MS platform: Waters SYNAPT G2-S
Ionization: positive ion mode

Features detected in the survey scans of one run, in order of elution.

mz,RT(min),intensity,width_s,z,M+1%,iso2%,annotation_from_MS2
129.014,0.62,1.7e4,20,-,-,-,
144.992,0.62,3.1e3,15,-,-,-,
170.092,0.70,2.6e4,13,-,-,-,C7H12N3O2+
241.129,0.70,5.2e3,13,-,-,-,
171.149,0.70,3.9e3,20,-,-,-,
130.086,0.70,3.6e3,25,-,-,-,
109.076,0.70,3.5e3,17,-,-,-,
219.047,0.70,2.8e3,24,-,-,-,
144.102,0.76,1.4e6,12,1,6,-,
114.066,0.76,7.0e4,20,-,-,-,
212.103,0.76,1.1e4,17,-,-,-,
365.104,0.76,1.1e4,29,-,-,-,
180.894,0.76,8.6e3,17,-,-,-,
160.097,0.76,3.4e3,25,-,-,-,
182.058,0.76,3.1e3,29,-,-,-,
277.090,0.76,2.7e3,12,-,-,-,
332.094,0.76,2.2e3,29,-,-,-,
157.061,0.76,2.2e3,17,-,-,-,
153.066,0.84,1.2e5,13,-,-,-,
142.086,0.84,3.2e4,13,-,-,-,
182.080,0.84,2.0e4,13,-,-,-,
156.077,0.84,1.9e4,17,-,-,-,
100.076,0.84,1.3e4,17,-,-,-,
116.071,0.84,1.0e4,17,-,-,-,
168.064,0.84,9.0e3,37,-,-,-,
110.071,0.84,8.2e3,17,-,-,-,
125.071,0.84,7.5e3,17,-,-,-,
146.117,0.84,7.3e3,13,-,-,-,
217.154,0.84,7.0e3,25,-,-,-,
166.086,0.84,5.5e3,25,-,-,-,
220.118,0.84,5.5e3,25,-,-,-,
231.097,0.84,5.5e3,13,-,-,-,
185.092,0.84,5.4e3,25,-,-,-,
170.081,0.84,4.4e3,25,-,-,-,
128.070,0.84,4.3e3,25,-,-,-,
146.081,0.84,4.3e3,17,-,-,-,
144.065,0.84,4.1e3,13,-,-,-,
162.022,0.84,3.7e3,17,-,-,-,
217.118,0.84,3.7e3,20,-,-,-,
245.076,0.84,3.2e3,13,-,-,-,
214.119,0.84,3.0e3,24,-,-,-,
155.081,0.84,2.8e3,17,-,-,-,
204.086,0.84,2.8e3,13,-,-,-,
168.113,0.84,2.5e3,24,-,-,-,
184.096,0.84,2.5e3,17,-,-,-,
187.107,0.84,2.4e3,13,-,-,-,
200.128,0.84,2.2e3,13,-,-,-,
114.091,0.84,2.2e3,17,-,-,-,
123.055,0.84,2.2e3,13,-,-,-,
197.091,0.84,2.1e3,25,-,-,-,
167.056,0.90,8.4e4,15,-,-,-,
211.071,0.90,3.0e4,12,-,-,-,
130.050,0.90,1.2e4,17,-,-,-,
165.066,0.90,5.3e3,12,-,-,-,
220.063,0.90,3.0e3,12,-,-,-,
215.016,0.98,1.3e5,15,1,7,1,
236.998,0.98,1.2e4,20,1,8,-,
423.006,0.98,1.0e4,15,-,-,-,
110.035,0.98,9.0e3,15,-,-,-,
252.971,0.98,3.7e3,15,-,-,-,
393.981,1.04,2.1e4,16,-,-,-,
201.956,1.04,1.1e4,16,1,13,-,
153.041,1.04,6.3e3,20,-,-,-,
404.996,1.04,2.4e3,16,-,-,-,
132.987,1.04,2.1e3,25,-,-,-,
367.149,1.10,2.0e4,25,1,18,4,
262.128,1.10,1.3e4,15,-,-,-,
215.139,1.10,3.9e3,20,-,-,-,
247.107,1.10,2.2e3,25,-,-,-,
344.058,1.18,2.3e4,16,1,11,-,
204.134,1.18,1.1e4,16,-,-,-,
160.108,1.18,9.1e3,16,-,-,-,
136.076,1.18,6.4e3,20,-,-,-,
122.096,1.18,4.9e3,16,-,-,-,
165.054,1.18,4.1e3,16,-,-,-,
123.044,1.18,3.5e3,16,-,-,-,
230.139,1.18,2.5e3,20,-,-,-,
181.097,1.18,2.4e3,23,-,-,-,
276.071,1.18,2.3e3,13,-,-,-,
212.054,1.18,2.0e3,13,-,-,-,
241.154,1.23,2.9e4,31,1,14,-,
139.003,1.23,1.3e4,16,1,7,-,
262.037,1.23,8.0e3,16,-,-,-,
118.086,1.23,4.6e3,57,-,-,-,
157.013,1.23,3.1e3,16,-,-,-,
204.063,1.23,2.3e3,12,-,-,-,
306.002,1.23,2.1e3,12,-,-,-,
247.128,1.31,4.3e3,21,-,-,-,
136.062,1.31,3.2e3,16,-,-,-,
245.160,1.31,2.4e3,16,-,-,-,
185.067,1.31,2.3e3,20,-,-,-,
174.124,1.45,8.9e4,20,1,8,-,
153.066,1.45,7.6e4,12,1,7,-,
326.086,1.45,1.8e4,15,1,15,-,C14H16NO8+
136.039,1.45,7.4e3,15,-,-,-,
110.060,1.45,3.6e3,15,-,-,-,
330.059,1.45,3.5e3,15,-,-,-,
348.068,1.45,3.3e3,15,-,-,-,
137.045,1.45,3.0e3,43,-,-,-,
104.071,1.45,2.5e3,15,-,-,-,
